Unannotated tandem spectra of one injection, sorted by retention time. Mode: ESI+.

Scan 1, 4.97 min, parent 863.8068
<pre>
> mz 120.0830 intens 24
> mz 136.0786 intens 51
> mz 143.1211 intens 24
> mz 169.1364 intens 65
> mz 197.1310 intens 53
> mz 233.1327 intens 40
> mz 244.1333 intens 49
> mz 251.1552 intens 24
> mz 328.2295 intens 100
> mz 341.1890 intens 75
> mz 342.1894 intens 25
> mz 649.3336 intens 27
> mz 649.8386 intens 25
> mz 779.9116 intens 23
</pre>

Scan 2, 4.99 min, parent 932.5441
<pre>
> mz 86.0991 intens 14
> mz 110.0731 intens 9
> mz 120.0826 intens 18
> mz 136.0779 intens 32
> mz 183.1539 intens 13
> mz 217.1394 intens 9
> mz 226.1248 intens 10
> mz 227.1064 intens 11
> mz 244.1336 intens 41
> mz 245.1331 intens 17
> mz 263.1430 intens 11
> mz 341.1877 intens 100
> mz 342.1895 intens 34
> mz 932.5430 intens 25
</pre>

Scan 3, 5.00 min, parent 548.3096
<pre>
> mz 86.0991 intens 42
> mz 120.0839 intens 46
> mz 123.0468 intens 22
> mz 136.0790 intens 100
> mz 165.0582 intens 61
> mz 182.0851 intens 72
> mz 183.1522 intens 39
> mz 211.1489 intens 26
> mz 339.2092 intens 76
> mz 342.1905 intens 37
> mz 347.1775 intens 22
> mz 410.2488 intens 56
> mz 470.2523 intens 42
> mz 541.2912 intens 49
</pre>

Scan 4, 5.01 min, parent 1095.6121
<pre>
> mz 339.2097 intens 30
> mz 410.2495 intens 23
> mz 470.2529 intens 28
> mz 541.2895 intens 49
> mz 542.2919 intens 16
> mz 557.3188 intens 17
> mz 670.4062 intens 18
> mz 688.3615 intens 45
> mz 689.3657 intens 19
> mz 801.4503 intens 52
> mz 802.4543 intens 20
> mz 914.5343 intens 35
> mz 915.5396 intens 21
> mz 1095.6125 intens 100
</pre>

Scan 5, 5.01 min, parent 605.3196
<pre>
> mz 86.0998 intens 22
> mz 101.0734 intens 15
> mz 120.0835 intens 100
> mz 183.1529 intens 23
> mz 245.1936 intens 25
> mz 325.0913 intens 20
> mz 327.1057 intens 21
> mz 337.0919 intens 14
> mz 339.2092 intens 68
> mz 345.1187 intens 17
> mz 355.1024 intens 23
> mz 373.1141 intens 16
> mz 410.2471 intens 32
> mz 535.2307 intens 14
</pre>

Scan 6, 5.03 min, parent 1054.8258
<pre>
> mz 120.0838 intens 42
> mz 136.0792 intens 77
> mz 157.1368 intens 43
> mz 185.1339 intens 36
> mz 226.1230 intens 42
> mz 244.0985 intens 57
> mz 292.1351 intens 72
> mz 299.1776 intens 65
> mz 341.1896 intens 41
> mz 405.2238 intens 48
> mz 428.2224 intens 100
> mz 761.4514 intens 39
> mz 907.5059 intens 47
> mz 928.5248 intens 59
</pre>

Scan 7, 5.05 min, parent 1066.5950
<pre>
> mz 120.0830 intens 31
> mz 169.1378 intens 26
> mz 197.1333 intens 26
> mz 244.1344 intens 47
> mz 245.1173 intens 66
> mz 246.1228 intens 26
> mz 296.2078 intens 25
> mz 314.1803 intens 24
> mz 340.1725 intens 22
> mz 341.1880 intens 100
> mz 342.1931 intens 28
> mz 455.2752 intens 22
> mz 583.3368 intens 61
> mz 638.3635 intens 39
</pre>

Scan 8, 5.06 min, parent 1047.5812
<pre>
> mz 183.1537 intens 30
> mz 339.2112 intens 100
> mz 344.1357 intens 39
> mz 410.2500 intens 49
> mz 557.3212 intens 34
> mz 585.2835 intens 31
> mz 656.3235 intens 82
> mz 657.3260 intens 31
> mz 801.5056 intens 42
> mz 803.3965 intens 72
> mz 804.3994 intens 33
> mz 916.4830 intens 55
> mz 917.4860 intens 28
> mz 1047.5770 intens 56
</pre>

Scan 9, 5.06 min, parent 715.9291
<pre>
> mz 159.0961 intens 25
> mz 188.0754 intens 65
> mz 205.1017 intens 56
> mz 211.1485 intens 34
> mz 251.1546 intens 24
> mz 292.1361 intens 58
> mz 347.1906 intens 23
> mz 365.2021 intens 100
> mz 366.2052 intens 23
> mz 393.2454 intens 33
> mz 478.2908 intens 79
> mz 479.2897 intens 24
> mz 688.4297 intens 51
> mz 689.4366 intens 26
</pre>

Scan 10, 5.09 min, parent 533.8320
<pre>
> mz 86.0998 intens 12
> mz 146.0633 intens 21
> mz 159.0962 intens 43
> mz 183.1535 intens 69
> mz 188.0754 intens 100
> mz 189.0786 intens 14
> mz 205.1019 intens 48
> mz 211.1495 intens 94
> mz 212.1514 intens 19
> mz 292.1339 intens 21
> mz 308.2054 intens 16
> mz 324.2368 intens 43
> mz 421.2914 intens 30
> mz 422.2943 intens 11
</pre>

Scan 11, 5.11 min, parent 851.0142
<pre>
> mz 169.1385 intens 65
> mz 183.1544 intens 27
> mz 197.1336 intens 16
> mz 211.1503 intens 33
> mz 231.1767 intens 51
> mz 324.2372 intens 15
> mz 338.1440 intens 64
> mz 409.2199 intens 62
> mz 410.2232 intens 15
> mz 437.2158 intens 100
> mz 438.2182 intens 26
> mz 441.3194 intens 33
> mz 550.3024 intens 36
> mz 607.3259 intens 16
</pre>

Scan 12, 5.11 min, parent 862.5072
<pre>
> mz 169.1389 intens 15
> mz 183.1548 intens 7
> mz 197.1337 intens 5
> mz 211.1499 intens 7
> mz 231.1767 intens 13
> mz 338.1439 intens 12
> mz 409.2191 intens 12
> mz 437.2156 intens 21
> mz 438.2186 intens 6
> mz 441.3197 intens 10
> mz 550.3023 intens 8
> mz 741.9611 intens 4
> mz 812.4694 intens 5
> mz 862.5068 intens 100
</pre>

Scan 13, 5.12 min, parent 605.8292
<pre>
> mz 86.1006 intens 31
> mz 120.0851 intens 37
> mz 136.0798 intens 68
> mz 165.0590 intens 59
> mz 171.0821 intens 55
> mz 182.0862 intens 69
> mz 183.1541 intens 61
> mz 200.1077 intens 26
> mz 219.0862 intens 52
> mz 295.1725 intens 31
> mz 339.2129 intens 100
> mz 410.2508 intens 63
> mz 411.2543 intens 22
> mz 557.3241 intens 34
</pre>

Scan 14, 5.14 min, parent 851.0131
<pre>
> mz 86.0999 intens 28
> mz 169.1381 intens 87
> mz 183.1550 intens 39
> mz 197.1345 intens 27
> mz 211.1501 intens 37
> mz 231.1759 intens 72
> mz 324.2361 intens 25
> mz 338.1435 intens 80
> mz 409.2196 intens 67
> mz 437.2159 intens 100
> mz 438.2195 intens 29
> mz 441.3178 intens 35
> mz 550.3013 intens 45
> mz 607.3259 intens 23
</pre>

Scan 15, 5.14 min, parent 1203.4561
<pre>
> mz 136.0807 intens 66
> mz 197.1339 intens 60
> mz 231.1760 intens 56
> mz 341.1923 intens 50
> mz 421.1844 intens 51
> mz 426.2448 intens 55
> mz 441.3190 intens 74
> mz 539.3335 intens 68
> mz 730.9744 intens 95
> mz 731.4761 intens 76
> mz 1117.2922 intens 51
> mz 1117.6272 intens 51
> mz 1117.9686 intens 53
> mz 1151.7267 intens 100
</pre>

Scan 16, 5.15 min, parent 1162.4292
<pre>
> mz 120.0843 intens 62
> mz 136.0793 intens 83
> mz 169.1381 intens 67
> mz 197.1335 intens 76
> mz 231.1770 intens 77
> mz 292.1371 intens 54
> mz 321.1899 intens 58
> mz 441.3193 intens 90
> mz 475.2347 intens 72
> mz 730.9727 intens 83
> mz 731.4750 intens 72
> mz 1094.6959 intens 62
> mz 1151.7240 intens 100
> mz 1152.7268 intens 57
</pre>

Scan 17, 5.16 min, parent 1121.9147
<pre>
> mz 120.0841 intens 74
> mz 136.0795 intens 83
> mz 169.1388 intens 80
> mz 197.1340 intens 95
> mz 213.1649 intens 51
> mz 227.1093 intens 55
> mz 310.2224 intens 78
> mz 441.3193 intens 70
> mz 475.2335 intens 59
> mz 583.3396 intens 100
> mz 730.9722 intens 69
> mz 731.4731 intens 56
> mz 744.0991 intens 53
> mz 1008.5754 intens 59
</pre>

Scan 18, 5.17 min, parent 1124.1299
<pre>
> mz 120.0843 intens 77
> mz 136.0794 intens 80
> mz 169.1380 intens 100
> mz 197.1331 intens 99
> mz 213.1658 intens 54
> mz 231.1770 intens 58
> mz 310.2211 intens 86
> mz 441.3179 intens 74
> mz 475.2342 intens 79
> mz 583.3402 intens 79
> mz 730.9730 intens 80
> mz 731.4741 intens 82
> mz 744.1003 intens 64
> mz 1008.9075 intens 58
</pre>

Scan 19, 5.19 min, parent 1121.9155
<pre>
> mz 120.0855 intens 71
> mz 136.0783 intens 100
> mz 169.1383 intens 85
> mz 183.1544 intens 52
> mz 197.1336 intens 79
> mz 226.1240 intens 47
> mz 227.1100 intens 42
> mz 296.2060 intens 43
> mz 326.1796 intens 43
> mz 340.1718 intens 44
> mz 441.3196 intens 58
> mz 583.3401 intens 61
> mz 730.9704 intens 50
> mz 1032.6350 intens 46
</pre>

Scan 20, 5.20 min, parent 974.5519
<pre>
> mz 120.0840 intens 100
> mz 129.1054 intens 41
> mz 136.0798 intens 79
> mz 169.1391 intens 44
> mz 183.1553 intens 48
> mz 197.1330 intens 54
> mz 217.1400 intens 56
> mz 226.1245 intens 44
> mz 245.1367 intens 43
> mz 323.1800 intens 40
> mz 341.1902 intens 41
> mz 365.2024 intens 62
> mz 392.2029 intens 58
> mz 478.2906 intens 41
</pre>

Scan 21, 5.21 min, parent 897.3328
<pre>
> mz 70.0689 intens 33
> mz 86.1007 intens 38
> mz 120.0838 intens 85
> mz 129.1060 intens 29
> mz 136.0794 intens 100
> mz 169.1383 intens 49
> mz 183.1553 intens 40
> mz 197.1345 intens 51
> mz 211.1509 intens 36
> mz 217.1405 intens 51
> mz 226.1245 intens 42
> mz 231.1767 intens 32
> mz 245.1341 intens 41
> mz 583.3408 intens 28
</pre>

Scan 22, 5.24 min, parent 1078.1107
<pre>
> mz 86.1000 intens 47
> mz 110.0747 intens 44
> mz 120.0844 intens 78
> mz 136.0795 intens 68
> mz 169.1383 intens 61
> mz 183.1547 intens 45
> mz 197.1323 intens 57
> mz 231.1767 intens 42
> mz 245.1355 intens 40
> mz 326.1784 intens 39
> mz 395.2379 intens 51
> mz 742.3943 intens 100
> mz 742.8964 intens 80
> mz 743.3956 intens 44
</pre>

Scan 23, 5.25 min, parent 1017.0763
<pre>
> mz 86.0997 intens 37
> mz 120.0847 intens 100
> mz 136.0787 intens 73
> mz 169.1379 intens 54
> mz 197.1330 intens 51
> mz 201.1300 intens 34
> mz 211.1487 intens 33
> mz 217.1391 intens 49
> mz 226.1243 intens 42
> mz 278.1590 intens 38
> mz 326.1808 intens 42
> mz 395.2369 intens 47
> mz 526.2820 intens 36
> mz 583.3386 intens 40
</pre>

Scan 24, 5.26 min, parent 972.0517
<pre>
> mz 70.0695 intens 34
> mz 86.1001 intens 54
> mz 120.0841 intens 100
> mz 129.1065 intens 41
> mz 136.0789 intens 98
> mz 169.1387 intens 54
> mz 183.1539 intens 54
> mz 197.1333 intens 52
> mz 211.1507 intens 35
> mz 226.1253 intens 35
> mz 245.1351 intens 38
> mz 292.1360 intens 45
> mz 296.1703 intens 33
> mz 730.9741 intens 34
</pre>

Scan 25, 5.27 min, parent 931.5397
<pre>
> mz 86.0995 intens 48
> mz 120.0843 intens 68
> mz 136.0799 intens 87
> mz 143.1223 intens 72
> mz 169.1386 intens 63
> mz 197.1334 intens 53
> mz 211.1488 intens 51
> mz 231.1761 intens 100
> mz 233.1341 intens 68
> mz 649.3398 intens 95
> mz 649.8422 intens 77
> mz 722.8763 intens 50
> mz 723.3762 intens 51
> mz 779.4178 intens 53
</pre>

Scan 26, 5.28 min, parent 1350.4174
<pre>
> mz 120.0841 intens 33
> mz 136.0807 intens 37
> mz 197.1341 intens 45
> mz 211.1493 intens 35
> mz 231.1780 intens 50
> mz 326.1811 intens 34
> mz 441.3181 intens 70
> mz 526.2822 intens 38
> mz 673.3599 intens 32
> mz 730.9728 intens 100
> mz 731.4720 intens 59
> mz 1094.6997 intens 47
> mz 1151.7288 intens 74
> mz 1152.7340 intens 56
</pre>

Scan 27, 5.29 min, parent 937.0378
<pre>
> mz 70.0685 intens 42
> mz 86.1003 intens 51
> mz 120.0839 intens 100
> mz 129.1062 intens 30
> mz 136.0795 intens 93
> mz 169.1382 intens 45
> mz 183.1539 intens 47
> mz 197.1336 intens 49
> mz 217.1382 intens 37
> mz 226.1253 intens 43
> mz 231.1761 intens 38
> mz 233.1346 intens 34
> mz 245.1333 intens 33
> mz 296.1679 intens 33
</pre>

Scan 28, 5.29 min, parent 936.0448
<pre>
> mz 86.1000 intens 31
> mz 120.0843 intens 100
> mz 129.1056 intens 26
> mz 136.0798 intens 89
> mz 169.1389 intens 41
> mz 183.1551 intens 42
> mz 197.1334 intens 45
> mz 217.1391 intens 29
> mz 226.1247 intens 36
> mz 231.1760 intens 38
> mz 233.1335 intens 36
> mz 261.1319 intens 27
> mz 292.1357 intens 29
> mz 326.1796 intens 26
</pre>

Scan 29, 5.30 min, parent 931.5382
<pre>
> mz 86.0998 intens 60
> mz 120.0843 intens 100
> mz 136.0791 intens 87
> mz 143.1221 intens 35
> mz 169.1374 intens 71
> mz 183.1534 intens 48
> mz 197.1332 intens 72
> mz 211.1490 intens 39
> mz 217.1397 intens 33
> mz 226.1239 intens 37
> mz 231.1759 intens 73
> mz 233.1335 intens 35
> mz 261.1299 intens 34
> mz 649.3405 intens 46
</pre>

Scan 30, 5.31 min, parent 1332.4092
<pre>
> mz 120.0843 intens 36
> mz 136.0803 intens 33
> mz 169.1364 intens 59
> mz 197.1336 intens 46
> mz 211.1485 intens 44
> mz 231.1752 intens 50
> mz 395.2359 intens 29
> mz 441.3164 intens 48
> mz 526.2833 intens 44
> mz 730.9713 intens 100
> mz 731.4713 intens 61
> mz 1094.7000 intens 34
> mz 1151.7144 intens 64
> mz 1152.7250 intens 53
</pre>

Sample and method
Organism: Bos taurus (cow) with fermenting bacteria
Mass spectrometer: maXis
Brand: Kroger
Method: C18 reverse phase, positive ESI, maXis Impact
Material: yogurt
Extract: ethanol-water (19:1)
Data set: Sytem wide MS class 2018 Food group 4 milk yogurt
